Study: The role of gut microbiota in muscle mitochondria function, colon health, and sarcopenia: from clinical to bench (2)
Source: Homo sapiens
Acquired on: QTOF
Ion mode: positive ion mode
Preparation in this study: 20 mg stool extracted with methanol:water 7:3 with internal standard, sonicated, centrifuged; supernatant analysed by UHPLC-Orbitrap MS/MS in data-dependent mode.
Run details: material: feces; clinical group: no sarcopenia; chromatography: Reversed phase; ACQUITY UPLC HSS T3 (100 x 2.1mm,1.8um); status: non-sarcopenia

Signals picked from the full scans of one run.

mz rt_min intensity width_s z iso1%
74.983 0.88 6.7e2 6 - -
116.977 0.88 6.5e2 5 - -
243.017 0.88 6.0e2 4 - -
122.500 0.88 5.4e2 6 - -
170.058 0.88 5.1e2 2 - -
69.070 0.88 4.4e2 7 - -
319.151 0.88 3.6e2 5 - -
95.061 0.89 1.4e3 4 - -
258.994 0.89 1.2e3 12 - -
130.012 0.89 1.1e3 7 - -
333.017 0.89 6.7e2 5 - -
171.149 0.89 5.9e2 3 - -
180.981 0.89 5.5e2 13 - -
74.479 0.89 4.1e2 5 - -
274.968 0.89 3.5e2 3 - -
306.974 0.89 3.2e2 5 - -
200.176 0.90 9.0e2 2 - -
81.991 0.91 5.4e2 7 - -
317.171 0.91 4.5e2 2 - -
104.993 0.91 3.1e2 2 - -
273.145 0.92 3.9e2 2 - -
122.002 0.92 3.2e2 4 - -
85.030 0.92 3.2e2 3 - -
90.507 0.93 7.7e2 7 - -
276.981 0.93 6.8e2 7 - -
196.957 0.93 3.9e2 9 - -
98.993 0.93 1.1e3 12 - -
160.098 0.93 1.1e3 3 - -
243.134 0.93 1.1e3 3 - -
194.962 0.93 7.7e2 9 - -
102.092 0.93 7.6e2 3 - -
74.071 0.93 6.9e2 2 - -
301.139 0.93 6.2e2 2 - -
238.155 0.93 5.6e2 3 - -
287.160 0.93 5.2e2 2 - -
225.122 0.93 4.6e2 3 - -
137.503 0.93 4.4e2 12 - -
83.493 0.93 3.9e2 6 - -
103.039 0.93 3.2e2 5 - -
219.134 0.94 5.0e2 5 - -
223.022 0.94 3.7e2 5 - -
109.076 0.94 3.2e2 5 - -
124.040 0.95 1.3e3 3 - -
137.046 0.95 8.7e2 7 - -
113.071 0.95 7.4e2 2 - -
65.994 0.95 7.2e2 12 - -
138.000 0.95 7.0e2 8 - -
187.108 0.95 6.7e2 2 - -
51.477 0.95 6.3e2 13 - -
143.118 0.95 6.3e2 2 - -
289.149 0.95 4.6e2 2 - -
182.081 0.95 4.6e2 8 - -
183.113 0.96 1.4e3 2 - -
100.076 0.96 1.3e3 3 - -
197.128 0.96 7.9e2 2 - -
116.107 0.96 6.8e2 4 - -
242.000 0.96 5.5e2 6 - -
98.497 0.96 5.3e2 13 - -
257.150 0.96 4.4e2 2 - -
233.150 0.96 3.9e2 2 - -
105.981 0.97 1.2e3 9 - -
144.988 0.97 1.2e3 8 - -
329.988 0.97 1.2e3 8 - -
214.945 0.97 1.1e3 9 - -
61.011 0.97 1.0e3 13 - -
153.102 0.97 8.9e2 5 - -
179.964 0.97 5.9e2 5 - -
110.061 0.97 5.4e2 2 - -
91.481 0.97 4.5e2 3 - -
130.050 0.97 4.5e2 5 - -
230.959 0.97 3.6e2 4 - -
289.931 0.97 3.5e2 5 - -
335.990 0.97 3.4e2 5 - -
98.470 0.97 3.3e2 5 - -
131.090 0.97 2.7e2 3 - -
135.091 0.98 8.4e2 5 - -
171.113 0.98 6.0e2 4 - -
150.951 0.98 5.7e2 10 - -
108.081 0.98 5.3e2 4 - -
249.979 0.98 4.3e2 5 - -
270.975 0.98 5.0e2 10 - -
78.014 0.98 3.6e2 8 - -
182.116 0.99 9.7e2 3 - -
83.050 0.99 8.2e2 4 - -
209.964 0.99 7.9e2 15 - -
123.043 0.99 3.4e2 2 - -
62.991 0.99 3.0e2 10 - -
265.112 1.00 9.9e2 3 - -
122.072 1.00 8.9e2 2 - -
144.102 1.01 1.3e3 3 - -
154.097 1.01 7.7e2 4 - -
94.041 1.01 2.7e2 5 - -
253.971 1.01 2.5e2 5 - -
117.055 1.02 4.4e2 2 - -
252.170 1.02 4.2e2 7 - -
62.019 1.02 3.5e2 9 - -
144.138 1.03 6.1e2 3 - -
130.123 1.03 5.9e2 3 - -
131.118 1.03 4.6e2 2 - -
137.071 1.03 1.1e3 2 - -
69.070 1.03 9.5e2 3 - -
176.128 1.03 6.6e2 3 - -
103.123 1.03 6.1e2 2 - -
72.045 1.03 3.9e2 8 - -
163.009 1.03 3.1e2 3 - -
171.149 1.04 1.3e3 3 - -
175.144 1.04 1.2e3 3 - -
176.164 1.04 1.1e3 2 - -
102.129 1.06 4.3e2 3 - -
152.107 1.06 4.1e2 8 - -
99.092 1.06 4.1e2 2 - -
260.197 1.07 1.0e3 11 - -
145.098 1.08 6.9e2 7 - -
205.118 1.08 6.9e2 3 - -
151.123 1.08 6.5e2 4 - -
154.108 1.08 4.5e2 5 - -
145.170 1.08 3.7e2 3 - -
246.109 1.08 2.9e2 3 - -
114.128 1.10 1.2e3 4 - -
186.087 1.11 1.3e3 3 - -
185.128 1.11 7.0e2 5 - -
122.096 1.11 6.3e2 5 - -
207.113 1.11 5.0e2 10 - -
96.044 1.11 4.3e2 3 - -
94.065 1.11 3.7e2 5 - -
104.053 1.12 7.7e2 2 - -
197.128 1.12 6.3e2 4 - -
112.051 1.12 5.6e2 5 - -
491.245 1.12 3.3e2 4 - -
133.032 1.13 1.2e3 3 - -
227.139 1.13 1.1e3 3 - -
277.139 1.13 1.1e3 2 - -
210.112 1.13 8.8e2 4 - -
251.175 1.13 8.5e2 2 - -
246.147 1.13 8.5e2 4 - -
168.065 1.13 8.5e2 3 - -
246.183 1.13 7.6e2 4 - -
152.056 1.13 6.8e2 2 - -
194.165 1.13 6.7e2 3 - -
241.155 1.13 6.7e2 4 - -
209.064 1.13 6.6e2 2 - -
187.108 1.13 6.5e2 3 - -
256.119 1.13 6.3e2 4 - -
188.128 1.13 5.8e2 3 - -
158.092 1.13 5.7e2 2 - -
102.055 1.13 5.4e2 4 - -
389.239 1.13 5.0e2 4 - -
94.041 1.13 4.8e2 4 - -
252.172 1.13 4.6e2 3 - -
358.160 1.13 4.3e2 2 - -
216.133 1.13 4.1e2 2 - -
157.097 1.13 4.0e2 2 - -
184.144 1.13 3.8e2 3 - -
157.133 1.13 3.5e2 4 - -
56.050 1.13 3.4e2 2 - -
227.107 1.13 3.2e2 2 - -
194.082 1.13 2.9e2 4 - -
231.144 1.13 1.2e3 2 - -
123.044 1.13 1.1e3 3 - -
175.108 1.13 1.1e3 4 - -
226.108 1.13 1.1e3 3 - -
95.061 1.13 9.4e2 6 - -
154.086 1.13 8.6e2 4 - -
184.106 1.13 8.1e2 3 - -
217.119 1.13 7.3e2 3 - -
255.134 1.13 6.7e2 3 - -
119.036 1.13 6.5e2 2 - -
282.120 1.13 6.1e2 3 - -
204.087 1.13 6.0e2 2 - -
144.102 1.13 5.7e2 6 - -
212.053 1.13 5.6e2 2 - -
253.155 1.13 5.6e2 3 - -
260.160 1.13 5.4e2 3 - -
110.035 1.13 5.3e2 2 - -
259.129 1.13 5.2e2 10 - -
119.049 1.13 5.2e2 2 - -
243.134 1.13 5.1e2 4 - -
199.108 1.13 5.0e2 2 - -
269.154 1.13 4.9e2 3 - -
91.055 1.13 4.8e2 2 - -
80.050 1.13 4.8e2 3 - -
237.123 1.13 4.8e2 5 - -
171.113 1.13 4.8e2 4 - -
190.107 1.13 4.6e2 2 - -
242.109 1.13 4.5e2 2 - -
260.124 1.13 4.4e2 2 - -
272.114 1.13 4.3e2 3 - -
319.150 1.13 4.3e2 3 - -
238.155 1.13 4.3e2 2 - -
166.087 1.13 4.2e2 3 - -
211.112 1.13 4.0e2 3 - -
152.071 1.13 3.9e2 4 - -
115.050 1.13 3.8e2 2 - -
181.072 1.13 3.3e2 2 - -
283.128 1.13 3.1e2 4 - -
231.170 1.14 1.2e3 4 - -
265.113 1.14 1.0e3 3 - -
84.045 1.14 1.0e3 9 - -
122.072 1.14 9.9e2 3 - -
175.144 1.14 8.5e2 3 - -
